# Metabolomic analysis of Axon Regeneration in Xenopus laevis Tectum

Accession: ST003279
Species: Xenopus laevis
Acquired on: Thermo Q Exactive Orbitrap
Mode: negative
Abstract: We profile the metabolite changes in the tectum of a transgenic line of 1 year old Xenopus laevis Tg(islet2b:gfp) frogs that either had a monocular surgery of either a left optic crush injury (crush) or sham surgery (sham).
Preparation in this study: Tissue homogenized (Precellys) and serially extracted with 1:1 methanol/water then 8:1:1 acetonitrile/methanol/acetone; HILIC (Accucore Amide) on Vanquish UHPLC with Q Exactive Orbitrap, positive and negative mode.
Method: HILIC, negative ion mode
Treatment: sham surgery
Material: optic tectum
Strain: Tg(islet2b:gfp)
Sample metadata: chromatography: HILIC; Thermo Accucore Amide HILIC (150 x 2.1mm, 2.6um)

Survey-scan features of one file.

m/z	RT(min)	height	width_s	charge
288.088	3.12	4.0e3	5	-
182.022	3.12	3.8e3	14	-
150.941	3.12	3.5e3	22	-
257.047	3.12	3.4e3	10	-
286.089	3.12	3.2e3	5	-
219.013	3.12	3.1e3	10	-
286.072	3.12	3.0e3	7	-
119.946	3.12	2.9e3	25	-
258.916	3.12	2.3e3	14	-
131.035	3.12	2.2e3	9	-
384.161	3.12	2.1e3	23	-
459.177	3.12	2.0e3	16	-
346.187	3.12	1.7e3	7	-
108.935	3.12	1.7e3	13	-
181.899	3.12	1.7e3	20	-
159.006	3.12	1.6e3	10	-
160.007	3.12	1.4e3	7	-
180.972	3.14	3.1e4	17	-
209.068	3.14	2.8e4	27	-
190.928	3.14	2.8e4	7	-
173.084	3.14	1.6e4	12	-
138.859	3.14	1.2e4	10	-
219.855	3.14	9.3e3	7	-
105.018	3.14	8.2e3	6	-
196.947	3.14	6.7e3	10	-
232.109	3.14	5.1e3	12	-
224.827	3.14	3.8e3	24	-
87.736	3.14	1.4e3	19	-
128.959	3.15	3.9e4	10	-
136.861	3.15	2.6e4	19	-
93.007	3.15	2.4e4	3	-
231.932	3.15	2.2e4	8	-
234.988	3.15	2.2e4	7	-
187.860	3.15	1.8e4	3	-
214.021	3.15	1.4e4	6	-
245.947	3.15	1.2e4	13	-
155.970	3.15	7.9e3	6	-
228.994	3.15	7.4e3	12	-
185.022	3.15	6.6e3	19	-
118.013	3.15	6.0e3	8	-
130.956	3.15	5.2e3	4	-
249.942	3.15	5.0e3	15	-
188.999	3.15	4.5e3	10	-
88.003	3.15	4.4e3	8	-
199.800	3.15	3.9e3	7	-
318.087	3.15	3.1e3	24	-
248.925	3.15	3.1e3	12	-
339.200	3.15	3.0e3	16	-
170.944	3.15	3.0e3	27	-
152.022	3.15	2.5e3	9	-
87.736	3.15	2.4e3	14	-
281.969	3.15	2.2e3	10	-
296.957	3.15	2.1e3	8	-
192.051	3.15	1.9e3	22	-
81.977	3.15	1.7e3	21	-
276.099	3.15	1.6e3	9	-
174.955	3.15	1.6e3	8	-
119.993	3.15	1.5e3	10	-
299.866	3.15	1.4e3	8	-
87.738	3.15	1.3e3	5	-
105.018	3.20	2.6e4	4	-
102.956	3.20	1.2e4	4	-
187.002	3.20	1.1e4	12	-
236.985	3.20	6.1e3	10	-
104.953	3.20	4.3e3	8	-
259.963	3.20	3.5e3	9	-
131.035	3.20	1.9e3	8	-
286.928	3.20	1.8e3	7	-
152.925	3.20	1.8e3	14	-
149.010	3.20	1.8e3	25	-
246.948	3.20	1.5e3	6	-
186.103	3.22	1.6e4	4	-
112.997	3.22	1.6e3	9	-
87.728	3.24	2.7e3	5	-
130.992	3.24	1.7e3	6	-
128.959	3.26	1.6e4	5	-
138.859	3.26	8.3e3	6	-
288.088	3.26	2.2e3	10	-
116.927	3.26	1.6e3	14	-
178.815	3.27	5.0e3	5	-
88.003	3.34	4.0e3	10	-
87.733	3.34	2.4e3	21	-
789.587	3.34	2.4e3	13	-
205.839	3.36	3.7e4	6	-
148.006	3.36	3.2e4	6	-
421.227	3.36	2.2e4	5	1
248.961	3.36	2.2e4	5	-
180.899	3.36	1.9e4	3	-
137.008	3.36	1.7e4	4	-
170.870	3.36	1.7e4	5	-
189.857	3.36	1.4e4	4	-
189.931	3.36	1.3e4	5	-
197.031	3.36	1.2e4	4	-
209.833	3.36	1.2e4	6	-
235.926	3.36	1.1e4	5	-
214.021	3.36	1.1e4	6	-
316.948	3.36	1.1e4	5	-
196.947	3.36	8.1e3	6	-
129.975	3.36	8.1e3	8	-
126.935	3.36	7.4e3	5	-
267.953	3.36	6.7e3	7	-
182.896	3.36	6.4e3	6	-
384.936	3.36	6.0e3	5	-
249.942	3.36	6.0e3	5	-
219.855	3.36	5.9e3	5	-
325.185	3.36	5.8e3	5	-
192.928	3.36	5.6e3	6	-
265.019	3.36	4.9e3	8	-
225.897	3.36	4.5e3	4	-
332.922	3.36	4.5e3	8	-
321.103	3.36	4.4e3	9	-
265.851	3.36	4.2e3	8	-
311.169	3.36	4.2e3	8	-
156.056	3.36	4.1e3	4	-
215.868	3.36	4.0e3	6	-
191.855	3.36	3.9e3	8	-
182.022	3.36	3.7e3	6	-
104.953	3.36	3.4e3	7	-
170.944	3.36	3.3e3	7	-
253.827	3.36	3.2e3	14	-
127.896	3.36	3.1e3	9	-
181.837	3.36	3.1e3	14	-
223.849	3.36	2.8e3	5	-
267.848	3.36	2.8e3	6	-
117.018	3.36	2.7e3	15	-
124.954	3.36	2.6e3	10	-
146.965	3.36	2.5e3	6	-
103.003	3.36	2.4e3	7	-
776.546	3.36	2.2e3	12	-
87.732	3.36	2.1e3	25	-
252.014	3.36	1.9e3	16	-
804.577	3.36	1.9e3	8	-
126.921	3.36	1.4e3	4	-
136.861	3.38	4.0e4	8	-
231.932	3.38	2.9e4	6	-
245.947	3.38	1.8e4	5	-
123.901	3.38	1.7e4	6	-
158.846	3.38	1.3e4	6	-
172.867	3.38	1.0e4	6	-
300.097	3.38	9.9e3	19	1
146.938	3.38	8.7e3	7	-
139.001	3.38	8.4e3	6	-
134.046	3.38	3.8e3	12	-
87.731	3.38	1.9e3	12	-
252.109	3.38	1.7e3	13	-
214.135	3.40	3.2e4	5	-
186.001	3.40	3.2e4	6	1
200.119	3.40	2.5e4	9	1
68.994	3.40	2.4e4	6	-
259.816	3.40	2.0e4	6	-
257.053	3.40	1.9e4	9	-
234.987	3.40	1.7e4	6	-
180.899	3.40	1.6e4	3	-
91.004	3.40	1.5e4	7	-
102.956	3.40	1.0e4	8	-
172.083	3.40	9.5e3	9	-
112.982	3.40	8.5e3	4	-
157.872	3.40	7.9e3	6	-
176.817	3.40	7.7e3	6	-
383.157	3.40	7.2e3	7	-
174.094	3.40	6.9e3	6	-
246.125	3.40	5.9e3	6	-
222.080	3.40	5.7e3	6	-
125.898	3.40	5.6e3	10	-
270.065	3.40	5.4e3	6	-
164.004	3.40	5.3e3	7	-
236.985	3.40	5.1e3	7	-
298.097	3.40	5.1e3	6	-
204.944	3.40	4.2e3	7	-
307.961	3.40	3.9e3	9	-
114.016	3.40	3.8e3	9	-
259.963	3.40	3.6e3	6	-
188.933	3.40	3.6e3	7	-
115.003	3.40	3.3e3	7	-
180.812	3.40	3.3e3	8	-
392.193	3.40	3.2e3	8	-
194.924	3.40	2.6e3	14	-
452.923	3.40	2.5e3	6	-
119.946	3.40	2.2e3	6	-
229.937	3.40	2.0e3	6	-
128.877	3.40	1.9e3	6	-
400.910	3.40	1.8e3	6	-
296.957	3.40	1.7e3	6	-
174.088	3.40	1.6e3	13	-
220.100	3.40	1.5e3	7	-
387.078	3.40	1.5e3	9	-
224.803	3.40	1.4e3	6	-
87.728	3.41	2.3e3	9	-
128.959	3.45	2.4e4	4	-
172.091	3.45	6.0e3	6	-
789.551	3.45	2.2e3	4	-
219.845	3.45	1.7e3	12	-
68.994	3.47	2.2e4	4	-
144.991	3.47	1.1e4	16	-
187.861	3.47	8.1e3	7	-
87.728	3.48	1.4e3	15	-
87.734	3.48	1.4e3	14	-
208.987	3.50	4.3e3	13	-
224.983	3.52	8.9e3	14	-
84.989	3.52	7.9e3	18	-
